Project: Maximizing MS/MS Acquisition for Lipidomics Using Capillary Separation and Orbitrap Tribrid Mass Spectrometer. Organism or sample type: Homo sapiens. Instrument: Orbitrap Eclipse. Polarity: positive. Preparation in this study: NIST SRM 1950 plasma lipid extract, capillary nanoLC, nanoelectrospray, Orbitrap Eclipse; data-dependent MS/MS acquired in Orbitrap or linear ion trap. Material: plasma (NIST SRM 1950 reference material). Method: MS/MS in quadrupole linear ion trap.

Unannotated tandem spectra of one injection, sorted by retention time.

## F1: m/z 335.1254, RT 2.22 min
m/z (Th)       Intensity %
64.886         37
70.921         48
116.887        40
119.025        37
120.943        56
122.952        45
141.017        45
149.129        100
151.197        82
163.999        40
186.943        47
199.060        76
213.008        39
217.062        48
244.096        61
251.016        41
260.153        34
272.261        49
278.225        58
290.288        63
317.933        51
319.313        44

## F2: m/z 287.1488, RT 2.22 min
m/z (Th)       Intensity %
54.900         14
57.006         12
64.950         7
68.936         20
72.972         17
99.092         100
117.096        11
125.005        12
133.016        7
160.987        10
161.914        20
162.902        6
166.899        9
174.983        7
213.028        7
214.951        11
218.019        6
222.931        8
224.984        7
226.173        9
269.193        13
271.127        8

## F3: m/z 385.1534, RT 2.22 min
m/z (Th)       Intensity %
57.004         10
71.028         25
73.102         14
88.993         11
91.110         10
101.024        26
111.016        49
128.956        100
147.107        53
148.968        18
222.175        9
226.076        16
227.014        28
228.109        16
241.131        15
242.117        11
245.874        9
284.810        9
298.056        9
299.239        9
302.062        10
355.051        23

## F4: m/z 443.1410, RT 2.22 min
m/z (Th)       Intensity %
56.948         5
71.001         12
121.022        6
139.082        12
185.026        29
203.083        100
240.087        5

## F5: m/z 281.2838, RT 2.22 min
m/z (Th)       Intensity %
56.999         16
68.953         9
71.068         15
72.962         41
81.016         10
91.103         44
95.122         13
97.017         21
109.064        8
123.138        12
135.066        15
137.099        8
148.974        12
151.068        12
177.166        10
179.040        10
224.987        13
227.091        9
245.128        8
263.000        19
264.910        59
267.020        100

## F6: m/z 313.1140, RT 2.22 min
m/z (Th)       Intensity %
54.900         81
81.002         46
91.038         92
92.109         56
99.058         13
148.998        41
150.012        25
153.006        4
225.085        100
225.931        6

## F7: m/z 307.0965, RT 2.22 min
m/z (Th)       Intensity %
56.946         59
58.976         59
69.026         10
82.947         12
89.039         15
90.979         13
99.136         8
101.056        100
105.080        9
109.066        9
114.948        18
120.883        59
121.901        10
157.121        18
170.032        11
171.029        9
172.904        8
175.915        9
213.782        10
214.183        13
234.070        8
248.933        10

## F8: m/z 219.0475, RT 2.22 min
m/z (Th)       Intensity %
72.952         100
75.042         5
90.997         99
95.023         18
104.954        5
142.976        4
161.075        4
207.124        4

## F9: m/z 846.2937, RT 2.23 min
m/z (Th)       Intensity %
80.894         17
107.892        18
148.835        20
167.077        16
224.968        29
239.094        100
247.135        13
281.182        21
299.159        23
314.010        13
355.026        28
379.118        19
385.059        17
409.407        14
543.909        16
573.721        14
592.066        13
639.108        16
645.343        15
672.839        16
786.384        15
819.487        18

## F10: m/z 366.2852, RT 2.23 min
m/z (Th)       Intensity %
56.995         81
58.958         41
87.890         14
99.084         27
99.873         13
101.073        100
116.944        29
137.973        12
142.023        14
157.008        33
163.133        16
225.039        19
244.127        11
250.144        13
264.084        20
289.138        11
298.022        11
303.081        12
315.268        16
323.209        14
339.281        13
348.205        13

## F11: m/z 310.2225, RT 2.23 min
m/z (Th)       Intensity %
56.961         23
58.977         92
60.071         19
85.095         4
97.073         6
101.037        100
102.901        6
123.003        7
130.999        6
151.108        5
156.042        4
180.024        6
225.223        8
257.149        6
264.097        13
265.252        5
274.098        6
275.084        6
281.976        6
292.135        8

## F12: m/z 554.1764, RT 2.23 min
m/z (Th)       Intensity %
166.991        36
222.104        36
222.936        65
223.963        48
224.963        52
226.009        29
226.994        67
239.255        28
240.007        58
241.054        100
241.929        29
242.800        36
297.099        65
299.154        99
300.943        42
355.017        73
356.044        27
371.151        66
372.151        27
373.106        59
468.335        31
535.980        34

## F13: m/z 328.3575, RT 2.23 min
m/z (Th)       Intensity %
56.940         9
68.949         7
73.075         7
85.071         6
97.104         5
98.992         7
137.132        6
139.119        5
152.986        5
172.059        5
179.939        5
191.093        4
221.074        82
224.973        44
227.100        7
233.946        4
239.120        100
252.031        7
275.201        6
310.690        4

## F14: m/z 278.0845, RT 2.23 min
m/z (Th)       Intensity %
56.950         16
58.037         7
59.961         100
80.983         9
94.981         8
100.929        7
109.077        16
134.864        16
156.962        12
160.065        15
162.139        9
162.986        27
166.117        9
187.089        9
190.190        20
194.118        7
214.932        6
219.240        11
235.854        15
236.166        28
242.100        8
260.038        19

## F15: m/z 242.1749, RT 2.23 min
m/z (Th)       Intensity %
56.980         37
68.983         19
71.964         15
85.046         13
85.998         100
87.053         13
100.095        14
108.071        14
126.093        77
141.962        11
144.140        13
157.003        12
157.869        78
160.048        23
175.936        34
177.964        14
197.983        26
213.984        25
215.997        77
224.139        38
225.068        14
234.118        21

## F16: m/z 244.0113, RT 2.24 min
m/z (Th)       Intensity %
55.000         100
69.021         6
72.988         27
83.053         99
84.932         13
112.063        9
129.933        8
131.920        7
157.872        6
159.999        25
163.027        4
180.187        8
215.993        14
226.096        10

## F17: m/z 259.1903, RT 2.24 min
m/z (Th)       Intensity %
99.052         35
101.053        87
105.055        43
107.106        29
108.980        27
111.021        100
123.049        29
129.048        56
137.094        34
139.012        26
147.118        40
157.040        56
158.966        89
166.850        48
175.077        51
184.897        30
196.930        61
213.030        89
214.836        93
215.189        79
231.203        48
240.885        44

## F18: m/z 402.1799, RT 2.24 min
m/z (Th)       Intensity %
56.997         25
71.061         38
85.090         20
91.092         21
149.000        77
167.013        21
167.893        21
223.178        28
223.980        46
225.033        43
225.928        34
226.995        100
227.999        74
240.304        23
241.128        52
242.135        55
297.033        26
298.120        80
300.167        29
301.922        25
314.187        27
316.147        22

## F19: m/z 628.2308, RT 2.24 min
m/z (Th)       Intensity %
73.026         36
149.045        19
151.030        25
166.989        24
221.027        24
222.982        65
225.043        78
226.104        20
227.071        51
238.965        63
240.054        22
241.117        18
266.720        18
285.023        26
296.177        19
296.876        28
297.222        37
299.004        35
301.047        26
355.042        100
371.121        25
372.923        20

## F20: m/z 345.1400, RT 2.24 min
m/z (Th)       Intensity %
56.954         2
71.019         3
109.118        2
149.114        2
162.996        8
176.979        3
186.019        3
203.111        5
204.052        15
209.147        3
221.209        3
222.030        58
257.300        2
261.277        3
275.200        4
285.236        5
285.913        4
327.174        5
327.928        4
328.250        3
329.085        3
345.145        100

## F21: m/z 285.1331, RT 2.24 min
m/z (Th)       Intensity %
54.932         27
57.026         37
62.990         42
68.936         16
70.998         24
85.040         21
88.089         23
99.040         67
109.051        22
125.010        26
142.111        70
143.017        37
144.085        59
159.912        36
161.005        26
211.139        35
215.997        23
224.997        21
266.801        17
267.293        20
268.992        100
271.048        18

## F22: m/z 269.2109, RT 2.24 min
m/z (Th)       Intensity %
57.039         8
97.083         5
99.098         100

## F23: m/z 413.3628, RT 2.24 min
m/z (Th)       Intensity %
56.902         19
85.032         31
101.046        14
110.983        33
129.046        39
131.094        15
139.051        27
171.034        17
189.013        39
191.066        8
203.145        9
212.911        24
235.113        15
239.085        10
255.246        21
268.264        9
280.936        8
301.108        100
331.833        8
335.328        15
355.201        11
377.294        9

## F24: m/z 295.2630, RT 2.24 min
m/z (Th)       Intensity %
57.036         4
72.993         23
90.980         22
224.984        100
227.028        16

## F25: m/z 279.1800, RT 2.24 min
m/z (Th)       Intensity %
55.012         11
56.999         31
58.925         10
69.039         17
71.081         20
72.948         48
83.060         22
85.030         13
91.027         68
105.106        10
109.091        22
111.038        12
123.124        15
149.035        12
150.084        11
150.947        32
225.061        15
235.023        11
263.105        11
264.840        48
265.300        15
267.001        100

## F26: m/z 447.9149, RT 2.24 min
m/z (Th)       Intensity %
68.940         11
73.052         17
73.993         13
74.979         16
91.018         22
99.002         93
148.976        46
149.922        35
167.063        34
182.001        14
208.768        73
211.103        11
320.979        24
327.867        15
344.024        22
358.875        17
360.061        42
360.988        36
361.414        24
361.996        100
412.836        12
430.056        12

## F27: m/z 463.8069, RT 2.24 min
m/z (Th)       Intensity %
72.926         10
91.052         11
149.031        9
167.071        7
222.991        6
341.003        5
342.890        11
343.257        7
344.916        7
358.093        4
359.073        19
359.791        19
360.377        9
360.992        100
361.444        4
407.751        17
431.134        33

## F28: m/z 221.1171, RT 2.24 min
m/z (Th)       Intensity %
72.998         99
74.062         61
74.916         5
87.044         6
91.012         100
92.035         61
94.996         10
96.075         7
162.057        6
165.966        4
204.081        47
207.118        5

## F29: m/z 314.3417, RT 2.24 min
m/z (Th)       Intensity %
57.024         5
81.072         22
91.093         100
92.018         55
99.099         9
149.014        40
150.050        31
225.185        55

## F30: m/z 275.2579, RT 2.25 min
m/z (Th)       Intensity %
57.000         45
81.066         64
83.083         34
95.093         75
97.006         40
105.027        60
107.110        76
123.144        40
129.167        36
147.049        45
148.892        68
158.952        60
175.079        67
187.097        42
197.050        42
199.119        40
201.040        69
203.066        34
215.166        33
229.276        32
232.877        30
257.266        100

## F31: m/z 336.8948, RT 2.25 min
m/z (Th)       Intensity %
56.971         23
58.980         64
64.963         41
82.998         32
87.022         53
123.118        61
133.067        39
171.058        21
178.843        33
193.236        52
198.968        37
201.184        23
214.992        24
255.236        26
259.120        23
262.246        26
269.127        23
279.007        24
290.868        29
291.346        20
308.953        100
318.912        95

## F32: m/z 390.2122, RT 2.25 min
m/z (Th)       Intensity %
56.938         27
72.943         26
75.019         35
98.945         44
100.932        31
110.926        30
112.112        27
129.020        56
131.162        27
142.143        36
161.129        31
187.051        63
210.018        40
223.081        40
229.028        51
269.291        27
300.917        37
344.770        29
355.021        100
371.858        49
373.139        42
373.459        39

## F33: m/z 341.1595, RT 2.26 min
m/z (Th)       Intensity %
54.934         18
72.986         85
75.023         5
81.076         5
91.090         72
98.996         100
225.034        4
324.757        12
325.132        19

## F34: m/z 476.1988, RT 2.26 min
m/z (Th)       Intensity %
148.991        80
167.005        68
221.027        38
222.180        54
223.861        56
226.033        91
226.960        42
238.878        57
239.211        34
241.081        58
242.040        35
296.150        55
297.082        50
298.065        41
298.915        32
299.995        56
301.061        53
301.894        63
302.260        42
356.048        63
372.056        100
461.083        46

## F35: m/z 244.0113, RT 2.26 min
m/z (Th)       Intensity %
54.902         6
69.003         64
73.027         7
82.982         4
83.937         5
97.056         8
98.998         9
111.112        5
112.061        5
113.937        4
115.057        100
123.031        5
132.006        7
146.032        9
161.957        29
163.975        7
204.024        5
218.089        17
219.774        6
223.086        5
229.085        4

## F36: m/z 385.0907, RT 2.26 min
m/z (Th)       Intensity %
73.055         16
91.083         13
99.059         24
149.015        18
159.953        6
167.065        14
221.091        36
225.030        100
226.986        15
239.069        39
244.003        7
295.059        13
299.040        19
313.256        5

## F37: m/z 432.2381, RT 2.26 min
m/z (Th)       Intensity %
72.913         6
88.999         8
91.060         6
98.890         13
119.105        100
129.014        8
135.097        39
147.130        5
149.114        4
151.177        5
241.227        4
258.880        4
281.052        9
343.006        10
344.055        5
345.868        5
360.858        6
362.044        9
386.091        4
413.752        7
414.090        16
415.097        4

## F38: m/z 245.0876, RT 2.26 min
m/z (Th)       Intensity %
54.928         58
73.043         13
83.059         39
84.094         18
95.038         10
98.993         36
109.019        10
114.038        11
144.939        77
157.087        9
160.903        53
162.926        100
171.041        15
174.918        11
176.952        11
178.963        11
185.108        9
187.215        9
204.120        43
214.941        9
216.907        45
221.979        80

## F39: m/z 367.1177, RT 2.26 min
m/z (Th)       Intensity %
56.890         12
59.001         17
84.916         13
101.072        4
145.039        5
175.186        6
226.078        40
243.974        100
262.100        8

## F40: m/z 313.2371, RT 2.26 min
m/z (Th)       Intensity %
91.027         100
99.060         12
149.019        45
225.037        4

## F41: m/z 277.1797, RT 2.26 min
m/z (Th)       Intensity %
59.910         100
71.970         20
122.159        22
123.107        16
134.943        13
138.134        21
153.114        20
157.001        13
158.097        24
158.955        16
161.081        20
172.171        20
180.160        22
183.870        15
190.145        14
194.203        23
196.011        21
199.125        12
219.110        17
236.119        79
252.713        21
261.061        42

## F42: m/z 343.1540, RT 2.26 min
m/z (Th)       Intensity %
57.010         18
72.904         42
75.038         14
91.038         44
95.005         11
99.021         23
100.029        10
101.110        9
104.972        20
109.060        9
111.072        10
115.076        9
142.850        8
163.057        74
197.138        9
201.957        38
220.098        100
240.178        9
243.243        11
255.021        14
325.114        21
327.058        34

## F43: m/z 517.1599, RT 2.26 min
m/z (Th)       Intensity %
90.967         11
165.964        6
176.834        7
216.161        5
220.989        69
224.925        91
227.080        12
239.154        100
266.205        5
295.114        24
298.981        5
314.945        5
354.744        5
355.202        12
358.701        11
359.061        13
376.124        5
381.218        6
415.157        5
442.988        6
459.955        9
498.893        7

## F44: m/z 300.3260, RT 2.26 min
m/z (Th)       Intensity %
56.941         100
71.056         39
86.051         39
96.952         39
99.130         31
102.059        19
107.066        20
110.938        35
126.016        18
147.990        23
152.942        21
159.031        23
166.835        24
183.183        21
195.020        25
197.155        18
212.103        19
226.111        31
240.942        21
282.045        83
283.187        21
283.904        62

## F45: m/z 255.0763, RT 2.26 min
m/z (Th)       Intensity %
54.921         39
56.932         100
67.022         18
68.960         46
71.041         34
81.109         16
83.108         50
85.046         31
95.098         47
97.113         31
99.034         35
111.102        29
114.047        17
121.080        18
135.072        32
141.949        27
149.114        17
159.054        25
180.946        23
198.966        24
227.203        18
237.197        24

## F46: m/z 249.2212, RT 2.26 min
m/z (Th)       Intensity %
56.977         55
58.998         37
67.027         11
81.028         14
85.967         14
109.105        25
118.030        59
118.983        13
123.109        12
133.080        26
136.967        22
144.960        13
147.023        15
150.999        15
160.051        14
161.024        94
175.050        18
189.134        16
193.027        100
202.988        13
212.826        18
231.223        33

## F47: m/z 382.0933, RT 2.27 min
m/z (Th)       Intensity %
57.044         7
58.961         23
85.023         6
87.034         5
90.997         6
101.070        7
111.058        6
111.956        5
115.108        10
141.961        9
164.106        25
165.909        5
173.076        5
196.987        26
212.945        22
228.193        5
240.974        100
257.728        5
258.836        8
259.192        18
347.057        6
352.917        6

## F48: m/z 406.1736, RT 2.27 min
m/z (Th)       Intensity %
71.054         51
134.976        79
142.025        41
148.978        46
168.970        30
175.071        29
206.983        40
213.102        37
222.953        71
225.067        45
226.950        80
227.289        50
228.209        32
228.920        49
241.055        78
282.896        35
299.081        100
300.127        30
300.947        48
302.013        59
302.825        34
389.095        29

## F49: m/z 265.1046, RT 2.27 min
m/z (Th)       Intensity %
56.995         100
68.995         78
81.090         66
83.056         36
85.025         48
95.026         50
96.981         74
109.040        86
118.996        41
121.048        46
122.937        42
124.946        50
135.170        60
137.019        47
149.017        71
152.961        43
160.905        36
163.059        51
177.008        62
191.076        43
219.124        43
247.081        84

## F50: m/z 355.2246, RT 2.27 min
m/z (Th)       Intensity %
56.962         6
73.033         77
91.063         59
268.935        16
284.976        100
337.072        5

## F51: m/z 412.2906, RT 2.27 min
m/z (Th)       Intensity %
58.952         100
83.039         26
87.070         97
88.952         23
100.096        43
100.998        23
114.044        22
117.109        23
170.140        21
209.957        31
226.931        21
238.162        21
252.025        22
268.239        61
297.098        27
302.930        20
325.049        45
326.776        20
347.682        19
352.424        19
354.750        20
383.847        27

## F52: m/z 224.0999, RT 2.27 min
m/z (Th)       Intensity %
55.015         26
72.984         54
74.092         18
75.048         26
83.033         18
91.975         26
93.044         38
100.125        49
104.998        18
141.975        20
148.856        32
149.189        39
150.007        100
152.054        17
155.903        40
156.811        19
167.970        26
178.010        45
188.959        15
196.063        38
206.054        15
210.146        22

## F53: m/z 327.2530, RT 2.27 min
m/z (Th)       Intensity %
56.963         5
66.998         4
95.046         9
99.026         100
109.065        4
151.986        6
153.012        20
170.915        7
174.927        15
215.055        6
228.981        10
232.995        36
250.970        15
309.028        5

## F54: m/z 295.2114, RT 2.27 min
m/z (Th)       Intensity %
56.978         5
72.984         21
91.049         20
224.990        100
227.063        15

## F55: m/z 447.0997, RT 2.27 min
m/z (Th)       Intensity %
56.930         12
71.020         19
72.996         14
85.042         16
91.079         11
99.093         16
149.009        100
167.041        24
223.037        6
224.893        4
226.978        6
342.824        7
343.268        5
358.935        17
359.963        7
360.391        5
360.984        64
431.031        4
447.099        7

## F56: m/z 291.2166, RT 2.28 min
m/z (Th)       Intensity %
56.896         47
59.024         11
68.988         28
70.921         12
80.960         20
84.948         28
95.036         17
101.015        13
105.086        23
108.940        12
121.036        100
133.154        14
134.987        22
151.032        15
178.999        34
197.043        40
212.969        17
221.058        12
227.075        15
231.037        29
232.909        12
273.145        32

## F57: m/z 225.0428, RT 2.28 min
m/z (Th)       Intensity %
54.948         100
72.953         17
83.063         46
95.091         5
209.057        10

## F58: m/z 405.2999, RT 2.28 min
m/z (Th)       Intensity %
57.016         28
71.036         64
149.010        85
150.028        25
150.832        32
166.972        41
222.022        33
223.045        30
224.068        75
225.046        34
226.099        64
227.152        100
227.965        87
239.981        70
240.974        72
295.870        28
297.186        60
297.982        84
301.141        25
301.952        34
316.319        25
387.410        25

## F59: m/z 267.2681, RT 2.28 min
m/z (Th)       Intensity %
54.994         59
56.986         96
69.075         41
71.059         26
80.958         35
82.975         34
85.011         45
95.063         72
98.983         75
104.997        42
107.110        36
109.150        69
123.069        28
125.030        34
133.003        36
139.110        28
147.046        29
149.063        44
158.894        27
179.079        43
230.987        45
249.079        100

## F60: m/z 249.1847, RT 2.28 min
m/z (Th)       Intensity %
56.965         43
58.947         41
80.052         19
81.043         68
90.945         32
95.042         16
105.119        40
118.052        50
119.033        40
138.113        25
157.828        21
161.933        49
164.177        21
194.171        73
203.979        58
219.992        22
222.012        54
227.116        45
228.751        18
229.161        36
231.751        47
232.119        100

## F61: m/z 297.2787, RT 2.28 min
m/z (Th)       Intensity %
54.916         16
56.957         15
69.004         7
71.049         7
72.938         15
75.065         9
81.023         8
83.060         5
85.047         5
90.946         24
92.061         4
92.986         7
94.982         5
96.990         5
123.109        5
225.067        38
226.023        16
227.076        100
228.908        14
281.062        9
283.049        11

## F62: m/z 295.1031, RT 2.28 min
m/z (Th)       Intensity %
54.922         16
56.918         19
70.975         11
72.998         27
73.976         11
75.003         13
81.013         25
83.052         10
87.037         17
91.010         26
94.900         12
99.105         25
107.094        9
134.997        8
226.202        61
226.945        74
228.049        100
229.200        10
230.094        15
269.882        8
281.959        23
284.082        29

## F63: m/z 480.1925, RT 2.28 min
m/z (Th)       Intensity %
74.939         25
134.938        27
140.956        28
148.890        31
167.196        50
220.969        49
222.972        78
225.165        62
226.863        99
228.023        25
229.084        40
241.147        100
281.117        44
297.065        50
298.973        26
301.157        55
303.242        27
314.693        35
356.994        65
372.081        30
373.016        53
444.137        38
